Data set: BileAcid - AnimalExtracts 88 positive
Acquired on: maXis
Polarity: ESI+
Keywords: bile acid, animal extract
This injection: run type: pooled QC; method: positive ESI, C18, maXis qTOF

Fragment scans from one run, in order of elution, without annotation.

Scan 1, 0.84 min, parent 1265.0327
622.0001 | 62
644.0112 | 999
645.0098 | 140
646.0151 | 101
976.6932 | 56
1084.7513 | 50

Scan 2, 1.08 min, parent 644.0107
109.1037 | 57
518.0285 | 59
540.0126 | 94
562.0135 | 53
602.0209 | 294
603.0346 | 86
644.0096 | 999

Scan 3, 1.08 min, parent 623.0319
289.9436 | 61
331.9534 | 104
351.9593 | 65
393.9704 | 201
413.9767 | 127
415.9729 | 125
455.9884 | 196
457.9818 | 74
475.9929 | 196
477.9902 | 352
540.0062 | 999
541.0100 | 116
558.0172 | 313
623.0323 | 989

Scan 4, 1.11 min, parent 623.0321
289.9432 | 68
331.9547 | 96
351.9610 | 71
393.9703 | 206
413.9767 | 115
415.9731 | 135
455.9872 | 176
457.9839 | 59
475.9945 | 179
477.9895 | 345
540.0058 | 900
541.0080 | 104
558.0179 | 291
623.0317 | 999

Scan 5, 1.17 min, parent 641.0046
280.9832 | 113
475.9868 | 105
602.0240 | 999
603.0162 | 187

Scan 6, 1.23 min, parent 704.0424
602.0269 | 267
622.0337 | 75
644.0092 | 999
645.0132 | 70

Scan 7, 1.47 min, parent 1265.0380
622.0300 | 166
644.0107 | 999
645.0168 | 151

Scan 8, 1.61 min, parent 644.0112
539.9986 | 136
542.0032 | 59
582.0049 | 72
602.0259 | 331
603.0392 | 65
637.9853 | 57
638.9825 | 55
640.9879 | 58
644.0140 | 999

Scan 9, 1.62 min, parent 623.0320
331.9543 | 104
351.9606 | 66
373.9643 | 50
393.9712 | 204
413.9757 | 120
415.9721 | 124
455.9868 | 174
457.9822 | 62
475.9931 | 201
477.9890 | 362
540.0063 | 999
541.0081 | 107
558.0160 | 308
623.0319 | 985

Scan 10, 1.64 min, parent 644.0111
328.9671 | 68
329.2111 | 56
371.8009 | 55
435.9814 | 78
518.0185 | 59
602.0258 | 285
603.0182 | 100
617.9727 | 65
644.0147 | 999

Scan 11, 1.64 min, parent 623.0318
289.9442 | 56
331.9545 | 91
351.9611 | 67
393.9704 | 226
413.9769 | 138
415.9732 | 116
455.9879 | 184
457.9826 | 61
475.9930 | 201
477.9890 | 370
540.0062 | 957
541.0093 | 111
558.0164 | 325
623.0314 | 999

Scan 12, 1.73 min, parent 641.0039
210.9656 | 95
399.0215 | 89
501.8922 | 108
518.0119 | 91
535.0341 | 91
562.0115 | 170
602.0237 | 999
603.0361 | 320

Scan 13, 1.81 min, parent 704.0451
326.0829 | 47
582.0234 | 84
602.0303 | 165
622.0253 | 45
630.9470 | 44
644.0067 | 999
645.0226 | 133
685.9660 | 49

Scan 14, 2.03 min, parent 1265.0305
622.0253 | 119
644.0103 | 999
645.0147 | 149

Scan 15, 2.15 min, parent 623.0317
289.9431 | 63
331.9551 | 113
351.9608 | 78
393.9696 | 200
413.9768 | 135
415.9715 | 110
455.9868 | 187
457.9839 | 58
475.9938 | 195
477.9898 | 360
540.0059 | 941
541.0089 | 119
558.0161 | 336
623.0316 | 999

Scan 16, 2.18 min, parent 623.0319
289.9432 | 54
331.9540 | 98
351.9596 | 81
393.9712 | 212
413.9771 | 125
415.9732 | 122
455.9862 | 171
457.9823 | 59
475.9934 | 212
477.9893 | 369
540.0059 | 977
541.0095 | 108
558.0160 | 321
623.0314 | 999

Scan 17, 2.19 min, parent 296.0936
168.0825 | 67
208.9847 | 45
209.0851 | 52
219.0956 | 51
236.0686 | 257
237.0911 | 46
241.8848 | 45
260.9222 | 42
268.0611 | 121
268.0978 | 49
278.1141 | 43
296.0922 | 999

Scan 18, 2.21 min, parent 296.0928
174.9913 | 55
176.1119 | 58
200.0702 | 115
208.9807 | 84
236.0652 | 280
237.0823 | 97
268.0618 | 170
268.0922 | 102
278.8723 | 77
296.0934 | 999

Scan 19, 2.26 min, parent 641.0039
277.9768 | 123
459.9650 | 82
517.9988 | 89
522.0117 | 106
540.0111 | 135
582.0150 | 118
583.0264 | 83
602.0234 | 999
603.0164 | 195
640.9969 | 173

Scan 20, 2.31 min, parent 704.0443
602.0192 | 236
644.0103 | 999
645.0151 | 187
685.9785 | 88

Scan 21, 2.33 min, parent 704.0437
299.1036 | 49
318.8845 | 49
602.0240 | 132
622.0343 | 65
644.0106 | 999
645.0154 | 113
646.0195 | 53
685.9724 | 103

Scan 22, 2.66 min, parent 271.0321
108.0455 | 999
109.0479 | 76
110.0618 | 143
116.0283 | 142
120.0550 | 48
156.0123 | 857
157.0132 | 50
177.9758 | 46
271.0332 | 53

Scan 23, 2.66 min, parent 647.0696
108.0460 | 166
156.0124 | 999
204.0443 | 276
213.1134 | 193
279.0909 | 841
287.0572 | 112
307.0166 | 113
368.9890 | 325
369.9966 | 145
386.9968 | 547
388.9979 | 116
409.1365 | 107
410.1348 | 106
613.0960 | 106

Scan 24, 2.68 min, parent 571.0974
293.0153 | 145
301.0731 | 999
302.0754 | 171
303.0764 | 52

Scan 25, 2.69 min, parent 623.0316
289.9425 | 61
331.9547 | 100
351.9609 | 78
393.9713 | 196
413.9773 | 141
415.9713 | 144
455.9879 | 201
457.9850 | 66
475.9939 | 211
477.9893 | 391
540.0065 | 975
541.0073 | 130
558.0157 | 320
623.0324 | 999

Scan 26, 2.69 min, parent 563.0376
156.0119 | 101
271.0313 | 81
293.0141 | 999
294.0169 | 148
295.0096 | 65
311.0244 | 64
345.0013 | 56
363.0108 | 99

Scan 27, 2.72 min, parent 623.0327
289.9422 | 61
331.9539 | 109
351.9599 | 80
393.9701 | 201
413.9777 | 130
415.9742 | 116
455.9870 | 198
457.9840 | 53
475.9933 | 189
477.9905 | 353
540.0059 | 955
541.0067 | 123
558.0171 | 289
623.0322 | 999

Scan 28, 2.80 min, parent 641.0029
279.9853 | 87
339.0081 | 101
521.9961 | 74
540.0197 | 95
582.0145 | 200
582.0685 | 77
602.0205 | 999
603.0206 | 247
620.9735 | 83
641.0123 | 161

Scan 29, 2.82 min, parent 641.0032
185.9570 | 59
217.0810 | 52
329.9269 | 51
517.9962 | 110
538.0134 | 82
540.0048 | 85
582.0338 | 92
602.0244 | 999
603.0301 | 115
604.0200 | 53

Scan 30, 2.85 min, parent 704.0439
284.0870 | 55
455.9817 | 63
567.1066 | 51
601.9682 | 64
602.0314 | 216
622.0382 | 98
644.0106 | 999
645.0184 | 164
659.9551 | 68
